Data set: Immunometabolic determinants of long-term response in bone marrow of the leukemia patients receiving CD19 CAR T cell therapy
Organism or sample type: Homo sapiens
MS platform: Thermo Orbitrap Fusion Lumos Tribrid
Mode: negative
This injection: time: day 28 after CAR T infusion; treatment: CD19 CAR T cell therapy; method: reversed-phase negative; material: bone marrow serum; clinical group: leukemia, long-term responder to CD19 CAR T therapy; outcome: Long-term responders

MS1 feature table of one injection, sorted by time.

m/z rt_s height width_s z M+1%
518.9899 773 1.1e6 23 - -
538.9967 773 1.1e6 23 - -
502.9959 773 1.0e6 26 - -
567.0085 773 1.0e6 15 - -
560.9995 773 1.0e6 26 - -
526.9968 773 9.5e5 27 - -
632.9997 773 9.4e5 9 - -
593.0066 773 9.0e5 24 - -
194.9884 773 8.6e5 52 - -
508.9866 773 8.4e5 21 - -
492.9933 773 8.3e5 27 - -
599.0355 773 8.3e5 28 - -
470.9894 773 7.9e5 33 - -
689.0257 773 7.6e5 13 - -
701.0230 773 7.5e5 8 - -
643.0038 773 7.4e5 16 - -
595.0022 773 7.3e5 24 - -
536.9997 773 7.2e5 27 - -
494.9906 773 6.9e5 28 - -
663.0108 773 6.5e5 11 - -
627.0078 773 6.3e5 8 - -
641.0073 773 6.3e5 5 - -
368.9798 773 6.1e5 38 - -
474.9838 773 5.9e5 25 - -
787.0241 773 5.8e5 5 - -
611.0142 773 5.8e5 8 - -
588.9936 773 5.6e5 12 - -
607.0028 773 5.5e5 4 - -
871.5510 773 5.3e5 5 - -
741.0404 773 5.2e5 5 - -
416.9809 773 4.9e5 47 - -
476.9804 773 4.9e5 10 - -
428.9803 773 4.8e5 5 - -
208.9843 773 4.3e5 60 - -
532.9867 773 3.9e5 4 - -
466.9773 773 3.5e5 5 - -
605.0056 774 1.2e6 12 - -
497.0058 774 1.1e6 34 - -
637.0118 774 1.1e6 8 - -
540.9931 774 9.9e5 20 - -
491.0156 774 9.1e5 53 - -
528.9935 774 9.0e5 29 - -
665.0064 774 8.8e5 8 - -
514.9963 774 8.5e5 32 - -
530.9897 774 8.4e5 22 - -
486.9836 774 8.0e5 23 - -
557.0062 774 7.9e5 26 - -
669.0181 774 7.6e5 12 - -
695.0176 774 7.6e5 21 - -
649.0321 774 7.4e5 23 - -
609.0186 774 6.9e5 28 - -
496.9873 774 6.6e5 33 - -
653.0074 774 6.3e5 8 - -
589.0130 774 6.1e5 31 - -
571.0224 774 6.1e5 27 - -
729.0178 774 5.9e5 6 - -
180.9894 774 5.7e5 34 - -
759.0295 774 5.7e5 8 - -
257.0046 774 5.5e5 60 - -
462.9841 774 5.1e5 5 - -
631.0418 774 5.1e5 35 - -
294.9826 774 4.8e5 111 - -
725.0416 774 4.7e5 17 - -
769.0336 774 4.3e5 7 - -
164.9969 774 3.9e5 4 - -
212.9976 774 3.8e5 12 - -
613.0135 775 1.2e6 25 - -
567.0283 775 1.0e6 38 - -
479.2839 775 9.1e5 5 - -
566.9903 775 8.4e5 5 - -
591.0102 775 8.1e5 24 - -
599.0157 775 7.8e5 20 - -
562.9958 775 7.6e5 19 - -
244.9851 775 6.6e5 57 - -
438.9835 775 6.5e5 32 - -
460.9870 775 6.1e5 26 - -
685.0139 775 6.0e5 12 - -
584.9989 775 5.8e5 13 - -
204.9894 775 5.4e5 110 - -
717.0207 775 5.2e5 7 - -
576.9934 775 4.9e5 12 - -
719.0390 775 4.9e5 7 - -
542.9903 775 4.8e5 21 - -
765.0246 775 4.3e5 4 - -
578.9902 775 4.1e5 4 - -
655.0019 775 4.1e5 4 - -
200.9980 775 4.0e5 22 - -
617.0044 775 3.7e5 3 - -
316.9481 775 8.9e5 5 - -
218.9885 775 7.8e5 79 - -
697.0123 775 6.7e5 11 - -
766.5398 775 5.8e5 6 - -
180.9731 775 5.2e5 5 - -
727.0241 775 4.9e5 10 - -
229.0095 775 3.7e5 4 - -
870.5481 776 1.0e6 7 - -
384.9352 776 7.5e5 5 - -
856.6044 776 5.6e5 10 - -
231.0056 776 4.2e5 3 - -
205.0093 776 4.0e5 4 - -
210.9996 776 3.8e5 2 - -
231.9317 776 4.8e5 27 - -
260.9162 777 9.9e5 3 - -
329.9020 777 5.7e5 2 - -
136.8946 777 5.0e5 4 - -
118.9268 777 2.7e5 4 - -
390.8420 777 1.0e6 4 - -
626.7621 777 9.8e5 3 - -
477.8328 777 8.7e5 3 - -
330.8309 777 7.4e5 3 - -
625.7640 777 6.6e5 3 - -
628.7583 777 5.9e5 2 - -
412.8400 777 3.5e5 3 - -
113.9262 777 3.4e5 5 - -
410.8431 778 1.2e6 10 - -
331.8288 778 1.2e6 12 - -
409.8453 778 1.1e6 10 - -
556.7778 778 1.1e6 4 - -
333.8251 778 6.8e5 12 - -
627.7599 778 6.5e5 10 - -
411.8412 778 4.5e5 10 - -
206.8743 778 4.1e5 6 - -
678.7098 778 4.0e5 6 - -
196.9218 778 3.6e5 9 - -
665.6748 778 2.7e5 11 - -
335.8218 778 2.6e5 11 - -
296.8699 779 9.9e5 8 - -
707.7033 779 9.5e5 6 - -
706.7051 779 8.9e5 6 - -
708.7013 779 7.9e5 6 1 69
705.7070 779 7.5e5 5 - -
150.9344 779 7.5e5 10 - -
855.6344 779 6.2e5 6 1 87
858.6272 779 4.7e5 5 1 47
252.8597 779 4.6e5 8 - -
854.6361 779 4.6e5 6 - -
784.6516 779 2.8e5 5 - -
853.6379 779 2.4e5 5 - -
348.8474 779 1.9e5 6 - -
712.6874 779 1.9e5 5 - -
367.7822 779 1.8e5 9 - -
483.7755 779 1.1e6 8 - -
557.7760 779 7.6e5 7 - -
250.8642 779 5.6e5 6 - -
481.7558 779 5.1e5 8 - -
480.7577 779 4.9e5 8 - -
482.7541 779 4.2e5 9 - -
479.7597 779 3.9e5 8 - -
130.9397 779 3.6e5 10 - -
934.5783 779 3.6e5 4 - -
679.7075 779 3.6e5 6 - -
680.7051 779 3.6e5 8 - -
744.6211 779 3.4e5 5 - -
150.9164 779 3.4e5 9 - -
827.6369 779 3.4e5 6 - -
629.6873 779 3.3e5 6 - -
630.6854 779 3.0e5 6 - -
937.0740 779 2.8e5 4 - -
646.7066 779 2.8e5 3 - -
628.6890 779 2.7e5 6 - -
106.9265 779 2.6e5 7 - -
300.8619 779 2.6e5 5 - -
610.7217 779 2.5e5 6 - -
596.6919 779 2.1e5 5 - -
682.7023 779 2.1e5 8 - -
1005.5592 779 1.9e5 4 - -
826.6393 779 1.8e5 5 - -
936.0751 779 1.7e5 4 - -
368.7802 779 1.7e5 8 - -
937.5731 780 7.7e5 5 1 78
936.5751 780 7.6e5 5 - -
935.5768 780 6.5e5 5 - -
208.8698 780 4.3e5 8 - -
711.6496 780 3.7e5 5 - -
789.1436 780 3.5e5 4 - -
486.7901 780 3.2e5 13 - -
760.6493 780 2.8e5 5 - -
860.5777 780 2.6e5 5 - -
612.7181 780 2.4e5 7 - -
762.6457 780 2.3e5 5 1 73
713.6822 780 2.1e5 4 2 114
976.5666 780 1.7e5 4 - -
1085.5026 780 1.7e5 3 1 90
998.0408 780 1.7e5 2 - -
521.2338 780 1.5e5 5 - -
563.7185 780 8.2e5 6 - -
712.6477 780 8.1e5 6 - -
861.5757 780 4.4e5 5 - -
487.7877 780 4.2e5 9 - -
632.7048 780 3.8e5 7 - -
747.6143 780 3.5e5 6 1 66
788.1451 780 3.2e5 5 - -
783.6300 780 3.0e5 5 - -
787.1473 780 2.8e5 4 - -
462.7906 780 2.5e5 8 - -
597.6889 780 2.2e5 5 - -
848.1138 780 1.8e5 3 2 141
699.6825 780 1.8e5 4 - -
497.7573 780 1.6e5 7 - -
1004.5632 780 1.6e5 3 - -
